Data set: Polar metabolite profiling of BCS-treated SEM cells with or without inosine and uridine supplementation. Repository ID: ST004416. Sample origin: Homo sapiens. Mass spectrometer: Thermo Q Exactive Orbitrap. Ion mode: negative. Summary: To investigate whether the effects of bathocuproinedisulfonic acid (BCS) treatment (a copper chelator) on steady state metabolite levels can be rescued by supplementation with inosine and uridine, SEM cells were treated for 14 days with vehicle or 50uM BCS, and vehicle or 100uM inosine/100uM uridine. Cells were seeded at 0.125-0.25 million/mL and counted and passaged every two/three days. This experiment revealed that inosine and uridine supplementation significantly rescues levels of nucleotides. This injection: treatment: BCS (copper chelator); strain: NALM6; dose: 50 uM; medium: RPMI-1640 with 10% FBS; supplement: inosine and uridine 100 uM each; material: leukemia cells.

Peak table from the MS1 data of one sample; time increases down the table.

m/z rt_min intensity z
422.062 9.42 1.6e5 -
465.069 9.42 1.6e5 -
279.939 9.44 1.1e6 -
555.062 9.44 1.0e6 1
152.982 9.44 8.8e5 -
146.019 9.44 3.4e5 -
251.041 9.44 2.2e5 -
421.039 9.44 1.8e5 -
518.975 9.44 1.8e5 -
459.008 9.44 1.7e5 -
231.028 9.44 1.4e5 -
205.036 9.44 1.0e5 -
183.031 9.44 1.0e5 -
129.016 9.46 4.5e5 -
368.008 9.46 2.9e5 -
577.044 9.46 2.7e5 -
400.045 9.46 2.4e5 -
263.041 9.46 2.3e5 -
128.983 9.46 1.8e5 -
86.988 9.46 1.2e5 -
101.004 9.46 1.1e5 -
297.083 9.46 9.7e4 -
417.052 9.48 1.3e6 1
440.998 9.48 1.0e6 1
421.024 9.48 3.3e5 -
455.085 9.48 2.0e5 -
410.960 9.48 1.6e5 -
199.171 9.48 1.6e5 -
415.037 9.50 1.3e6 1
228.997 9.50 4.0e5 -
422.987 9.50 2.8e5 -
615.016 9.50 2.7e5 -
633.026 9.50 2.5e5 -
437.018 9.50 2.2e5 -
200.998 9.50 1.9e5 -
165.068 9.50 1.1e5 -
288.988 9.50 1.0e5 -
181.027 9.50 8.4e4 -
399.042 9.52 1.2e6 -
233.011 9.52 5.0e5 -
229.012 9.52 4.5e5 -
504.008 9.52 2.3e5 -
438.983 9.52 1.9e5 -
149.029 9.52 1.6e5 -
251.018 9.52 1.4e5 -
363.056 9.52 1.4e5 -
189.022 9.54 4.3e5 -
119.000 9.54 3.6e5 -
372.003 9.54 3.3e5 -
82.030 9.54 1.3e5 -
111.021 9.54 1.2e5 -
124.042 9.54 1.1e5 -
148.995 9.54 1.1e5 -
83.014 9.56 1.8e6 -
100.040 9.56 7.3e5 -
445.017 9.56 6.0e5 -
304.991 9.56 4.6e5 -
260.992 9.56 1.6e5 -
84.009 9.56 1.5e5 -
208.987 9.56 1.4e5 -
232.015 9.56 1.3e5 -
248.972 9.56 1.0e5 -
602.987 9.58 3.7e5 -
109.042 9.58 2.4e5 -
469.061 9.58 1.4e5 -
147.020 9.58 1.2e5 -
112.005 9.58 1.1e5 -
139.024 9.58 1.1e5 -
133.016 9.60 1.2e6 -
261.109 9.60 4.3e5 -
322.044 9.60 2.2e5 -
451.051 9.60 2.2e5 -
223.025 9.60 2.2e5 -
314.906 9.60 2.0e5 -
205.036 9.60 1.4e5 -
78.959 9.61 1.6e6 -
288.996 9.61 1.4e6 -
307.007 9.61 1.1e6 -
176.937 9.61 4.6e5 -
520.964 9.61 1.8e5 -
356.999 9.61 1.7e5 -
152.997 9.61 1.5e5 -
467.045 9.63 1.6e5 -
296.982 9.63 1.2e5 -
156.014 9.63 9.2e4 -
245.971 9.65 1.9e6 1
201.005 9.65 1.7e6 1
88.988 9.65 1.4e6 -
320.062 9.65 1.3e6 -
304.060 9.65 1.2e6 -
392.052 9.65 1.2e6 -
492.942 9.65 1.1e6 1
152.990 9.65 1.1e6 -
103.004 9.65 9.9e5 -
273.001 9.65 9.8e5 -
110.026 9.65 9.4e5 -
305.051 9.65 8.5e5 -
585.076 9.65 7.9e5 -
349.042 9.65 7.9e5 -
294.083 9.65 7.7e5 -
583.060 9.65 7.7e5 -
601.071 9.65 6.7e5 -
567.065 9.65 6.3e5 -
201.022 9.65 6.1e5 -
397.964 9.65 5.9e5 -
366.068 9.65 5.5e5 1
145.063 9.65 4.9e5 -
302.052 9.65 4.7e5 -
559.097 9.65 4.2e5 -
362.041 9.65 4.1e5 -
350.975 9.65 3.8e5 -
229.987 9.65 3.7e5 -
172.026 9.65 3.7e5 -
383.065 9.65 3.6e5 -
307.989 9.65 3.6e5 -
116.037 9.65 3.3e5 -
308.981 9.65 3.3e5 -
279.036 9.65 2.8e5 -
513.090 9.65 2.7e5 -
187.026 9.65 2.6e5 -
394.992 9.65 2.5e5 -
147.026 9.65 2.4e5 -
276.987 9.65 2.4e5 -
233.030 9.65 2.3e5 -
268.983 9.65 2.3e5 -
131.048 9.65 2.2e5 -
295.885 9.65 2.1e5 -
406.043 9.65 2.1e5 -
297.883 9.65 2.0e5 -
285.025 9.65 1.9e5 -
291.036 9.65 1.9e5 -
151.995 9.65 1.9e5 -
405.048 9.65 1.7e5 -
182.060 9.65 1.7e5 -
211.002 9.65 1.4e5 -
235.046 9.65 1.4e5 -
91.022 9.65 1.4e5 -
88.040 9.65 1.4e5 -
231.015 9.65 1.4e5 -
191.003 9.65 1.2e5 -
558.101 9.65 1.1e5 -
244.059 9.65 1.0e5 -
422.003 9.65 1.0e5 -
333.059 9.67 1.2e6 1
194.947 9.67 6.0e5 -
541.085 9.67 4.7e5 -
293.051 9.67 3.3e5 -
407.083 9.67 2.7e5 -
453.993 9.67 1.4e5 -
395.083 9.67 1.4e5 -
365.073 9.67 1.0e5 -
238.979 9.69 2.7e5 -
369.987 9.69 1.3e5 -
425.094 9.69 1.1e5 -
173.027 9.69 1.0e5 -
216.929 9.71 2.2e5 -
579.963 9.71 1.9e5 -
440.073 9.71 1.7e5 -
116.984 9.71 1.4e5 -
549.090 9.71 1.2e5 -
199.171 9.73 1.1e5 -
412.883 9.73 9.6e4 -
178.008 9.75 1.6e5 -
326.188 9.75 1.5e5 -
334.047 9.75 1.1e5 -
156.031 9.75 1.1e5 -
390.049 9.75 9.5e4 -
441.069 9.77 5.8e5 1
133.010 9.77 2.8e5 -
318.036 9.77 1.5e5 -
287.041 9.77 1.1e5 -
212.998 9.77 8.7e4 -
183.031 9.77 8.5e4 -
71.014 9.79 9.1e5 -
337.041 9.79 8.0e5 -
369.031 9.79 3.9e5 -
84.009 9.79 1.5e5 -
197.997 9.79 1.3e5 -
362.052 9.79 7.8e4 -
348.026 9.81 1.6e6 -
350.041 9.81 1.5e6 -
318.015 9.81 9.6e5 -
305.032 9.81 7.3e5 -
274.025 9.81 6.5e5 -
362.005 9.81 3.9e5 -
159.012 9.81 3.4e5 -
86.025 9.81 2.2e5 -
410.987 9.81 2.1e5 -
131.017 9.81 1.6e5 -
243.062 9.81 1.2e5 -
163.022 9.81 1.0e5 -
366.998 9.81 1.0e5 -
121.042 9.81 9.8e4 -
198.005 9.81 9.4e4 -
288.975 9.81 9.2e4 -
207.030 9.81 7.8e4 -
206.031 9.81 7.2e4 -
332.031 9.83 1.5e6 -
317.032 9.83 1.5e6 -
376.021 9.83 1.5e6 -
